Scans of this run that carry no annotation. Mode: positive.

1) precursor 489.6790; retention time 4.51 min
vs [>50%]: 342.1183
s [15-50%]: 328.1025	333.1140
m [4-15%]: 268.0974	314.0865	319.0981	343.1217	489.6793
w [<4%]: 329.1044	334.1107	344.1162	388.1070

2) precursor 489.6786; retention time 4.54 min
vs [>50%]: 342.1181
s [15-50%]: 328.1024	333.1138
m [4-15%]: 268.0969	314.0869	319.0983	343.1210	489.6790
w [<4%]: 329.1058	334.1070	344.1155	388.1069

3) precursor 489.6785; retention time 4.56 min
vs [>50%]: 342.1181
s [15-50%]: 328.1025	333.1139
m [4-15%]: 268.0970	314.0864	319.0992	343.1210	489.6784
w [<4%]: 329.1055	334.1088	344.1154	388.1068

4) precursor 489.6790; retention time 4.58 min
vs [>50%]: 342.1184
s [15-50%]: 328.1028	333.1142
m [4-15%]: 268.0970	314.0871	319.0989	343.1218	489.6794
w [<4%]: 329.1064	334.1015	344.1151	388.1083

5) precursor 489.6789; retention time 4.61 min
vs [>50%]: 342.1187
s [15-50%]: 328.1026	333.1146
m [4-15%]: 268.0969	314.0872	319.0983	343.1220	489.6792
w [<4%]: 329.1042	334.1124	344.1148	388.1068

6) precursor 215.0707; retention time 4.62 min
vs [>50%]: 184.1128	212.1083
s [15-50%]: 84.9946	103.0070	121.0172	213.1086

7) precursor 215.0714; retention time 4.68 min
vs [>50%]: 139.0273	184.1122	212.1075
s [15-50%]: 189.5461	198.5553	203.5628	212.5663

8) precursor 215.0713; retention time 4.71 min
vs [>50%]: 184.1104	212.1074
s [15-50%]: 121.0188	139.0271

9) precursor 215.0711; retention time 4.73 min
vs [>50%]: 184.1133	189.5464	212.1071

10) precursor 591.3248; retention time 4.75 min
vs [>50%]: 278.1906
s [15-50%]: 336.1215
m [4-15%]: 105.0723	233.1307	234.1408	279.1937	280.1949	337.1258	433.0968

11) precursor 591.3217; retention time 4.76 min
vs [>50%]: 278.1912	336.1216
s [15-50%]: 279.1923
m [4-15%]: 233.1309	280.2019	337.1246	433.0940

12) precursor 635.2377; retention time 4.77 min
vs [>50%]: 336.1195
s [15-50%]: 320.1471	322.1045	337.1242
m [4-15%]: 321.1503	338.1584	339.1564

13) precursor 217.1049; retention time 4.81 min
vs [>50%]: 184.1131	212.1058
s [15-50%]: 213.1098	217.1036

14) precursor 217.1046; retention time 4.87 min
vs [>50%]: 184.1118	212.1086
s [15-50%]: 217.1037

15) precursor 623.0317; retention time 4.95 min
vs [>50%]: 540.0057	623.0323
s [15-50%]: 393.9709	475.9924	477.9898	558.0166
m [4-15%]: 287.9471	331.9550	351.9603	413.9760	415.9710	455.9862	457.9796	541.0072
w [<4%]: 290.9282	336.1206	353.9551	395.9662

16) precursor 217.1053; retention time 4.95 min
vs [>50%]: 184.1123	212.1074
s [15-50%]: 185.1127	213.1063	217.1046

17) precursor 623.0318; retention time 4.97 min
vs [>50%]: 540.0063	623.0314
s [15-50%]: 393.9703	475.9929	477.9896	558.0172
m [4-15%]: 269.9370	289.9431	331.9540	351.9604	413.9758	415.9737	455.9870	457.9828	541.0076
w [<4%]: 353.9574	395.9683

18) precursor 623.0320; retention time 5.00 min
vs [>50%]: 540.0056	623.0323
s [15-50%]: 393.9702	455.9860	475.9954	477.9886	558.0161
m [4-15%]: 289.9449	331.9543	351.9590	413.9765	415.9721	457.9842	478.9864	541.0086
w [<4%]: 287.9492	311.9474	353.9563	559.0162

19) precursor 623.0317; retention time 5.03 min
vs [>50%]: 540.0057	623.0315
s [15-50%]: 393.9702	475.9935	477.9899	558.0175
m [4-15%]: 289.9443	291.9385	331.9529	351.9596	353.9562	413.9732	415.9706	455.9880	457.9837	478.9883	541.0070	559.0187
w [<4%]: 395.9645

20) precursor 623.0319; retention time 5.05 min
vs [>50%]: 540.0049	623.0316
s [15-50%]: 475.9928	477.9890	558.0171
m [4-15%]: 289.9438	331.9527	351.9596	353.9534	393.9700	413.9759	415.9730	455.9870	541.0074
w [<4%]: 291.9394	457.9837

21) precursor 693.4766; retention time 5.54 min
vs [>50%]: 693.4769
w [<4%]: 523.4901

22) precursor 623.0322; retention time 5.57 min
vs [>50%]: 540.0063	623.0317
s [15-50%]: 393.9702	455.9872	477.9886	558.0159
m [4-15%]: 289.9422	331.9559	351.9601	373.9646	395.9663	413.9772	415.9727	457.9839	475.9946	478.9869	541.0072	559.0209
w [<4%]: 269.9380	333.9500

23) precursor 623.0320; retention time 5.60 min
vs [>50%]: 540.0054	623.0317
s [15-50%]: 393.9702	475.9926	477.9884	558.0164
m [4-15%]: 289.9424	331.9548	351.9600	353.9537	373.9638	413.9773	415.9737	455.9881	457.9830	478.9870	541.0083	559.0186

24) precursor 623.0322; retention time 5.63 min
vs [>50%]: 540.0063	623.0319
s [15-50%]: 475.9930	477.9897	558.0170
m [4-15%]: 289.9451	331.9545	351.9598	393.9709	413.9761	415.9713	455.9871	457.9831	541.0081
w [<4%]: 353.9565	478.9867

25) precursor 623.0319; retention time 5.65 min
vs [>50%]: 540.0059	623.0314
s [15-50%]: 393.9710	475.9934	477.9893	558.0166
m [4-15%]: 289.9432	331.9549	351.9607	413.9779	415.9707	455.9880	457.9842	478.9875	541.0067
w [<4%]: 287.9476	333.9488	373.9656

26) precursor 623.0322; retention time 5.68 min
vs [>50%]: 540.0061	623.0334
s [15-50%]: 393.9704	455.9878	475.9932	477.9885	558.0172
m [4-15%]: 289.9426	309.9533	331.9529	351.9590	413.9750	415.9726	457.9845	541.0103
w [<4%]: 269.9363	287.9475	395.9674	411.9803

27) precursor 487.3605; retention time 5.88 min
vs [>50%]: 487.3605
m [4-15%]: 485.1133

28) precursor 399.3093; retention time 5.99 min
vs [>50%]: 399.3081
m [4-15%]: 115.9654	118.9672

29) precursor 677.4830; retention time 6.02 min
vs [>50%]: 677.4789
m [4-15%]: 117.0920	175.1300

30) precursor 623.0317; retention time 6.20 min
vs [>50%]: 540.0061	623.0324
s [15-50%]: 393.9713	475.9921	477.9882	558.0165
m [4-15%]: 289.9418	331.9538	351.9612	413.9763	415.9723	455.9871	457.9824	478.9841	541.0068
w [<4%]: 287.9491	353.9544	373.9661

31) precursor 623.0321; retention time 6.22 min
vs [>50%]: 540.0055	623.0314
s [15-50%]: 393.9702	475.9925	477.9895	558.0165
m [4-15%]: 289.9427	331.9544	351.9616	353.9578	413.9774	415.9705	455.9871	457.9819	541.0063	559.0175
w [<4%]: 478.9913

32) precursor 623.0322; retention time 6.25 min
vs [>50%]: 540.0060	623.0324
s [15-50%]: 393.9700	455.9878	475.9954	477.9890	558.0153
m [4-15%]: 289.9428	331.9536	351.9584	373.9642	413.9746	415.9720	457.9809	478.9890	541.0107

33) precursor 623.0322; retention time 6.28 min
vs [>50%]: 540.0058	623.0323
s [15-50%]: 393.9702	475.9933	477.9883	558.0161
m [4-15%]: 269.9366	289.9454	331.9537	351.9619	413.9777	415.9715	455.9860	457.9841	541.0090
w [<4%]: 290.9289	353.9564	395.9692	478.9887

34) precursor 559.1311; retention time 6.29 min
vs [>50%]: 559.1316
m [4-15%]: 225.0619	357.0724
w [<4%]: 225.0402	227.0412	285.0121	286.0096	287.0162	299.0609	301.0619	355.0739	356.0700	358.0616

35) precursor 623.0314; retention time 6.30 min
vs [>50%]: 540.0054	623.0319
s [15-50%]: 393.9699	455.9855	475.9933	477.9894	558.0168
m [4-15%]: 289.9439	331.9525	351.9614	395.9698	413.9759	415.9729	457.9830	541.0072
w [<4%]: 125.9920	269.9368	353.9555	478.9869	559.0184

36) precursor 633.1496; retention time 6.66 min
vs [>50%]: 633.1508
m [4-15%]: 223.0647	227.0407	285.0092	287.0131	301.0619	355.0690	356.0687	357.0684	358.0645
w [<4%]: 73.0479	87.0447	99.0775	108.0856	175.1333	224.0636	225.0475	283.0518	286.0070	298.0918	299.0624	300.0632	302.0610	304.0198	360.0284	361.0251	372.1034	373.0997	374.1045	375.0750	563.3759

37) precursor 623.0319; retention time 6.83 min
vs [>50%]: 540.0053	623.0320
s [15-50%]: 475.9927	477.9893	558.0159
m [4-15%]: 289.9448	331.9532	351.9602	353.9564	393.9703	413.9757	415.9723	455.9879	457.9844	541.0084

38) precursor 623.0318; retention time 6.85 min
vs [>50%]: 540.0054	623.0321
s [15-50%]: 393.9693	455.9862	475.9954	477.9882	558.0147
m [4-15%]: 289.9442	331.9521	351.9601	353.9552	413.9758	415.9730	457.9828	478.9894	541.0092	559.0204
w [<4%]: 287.9464

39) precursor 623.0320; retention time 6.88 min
vs [>50%]: 540.0060	623.0320
s [15-50%]: 475.9933	477.9889	558.0163
m [4-15%]: 289.9433	331.9534	351.9611	393.9710	413.9750	415.9722	455.9860	541.0076

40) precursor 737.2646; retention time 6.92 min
vs [>50%]: 117.0903	175.1327	233.1753
s [15-50%]: 81.0325	87.0455	99.0807	108.0873	115.0749	137.1062	157.1037	157.1227	166.1302	186.1232	215.1479	244.1659	380.2448	388.2431	389.2505	409.2669	417.2653	421.2721	429.2795	438.2890	447.2940	467.3073	467.8098	479.3114	487.3232	496.3292	503.3209	505.3337	533.3492	620.4085	621.4142	641.4374
m [4-15%]: 206.1412

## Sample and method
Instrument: impact HD
Study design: An Akkermansia muciniphila biosynthetic gene cluster cloned in a vector (pCap05) was expressed in E. coli BL21. Extracts of BL21 cultures carrying the vector are compared with other cultures, the native Akkermansia, and media blanks to find the cluster's products.
Preparation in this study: Dried culture extracted with methanol-water (4:1); UltiMate 3000 UPLC, Kinetex C18 1.7 um 50x2.1 mm column, Bruker maXis Impact Q-TOF, ESI positive mode.
Run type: pooled QC
Study: Akkermansia muciniphila BGC cloned vector
MassIVE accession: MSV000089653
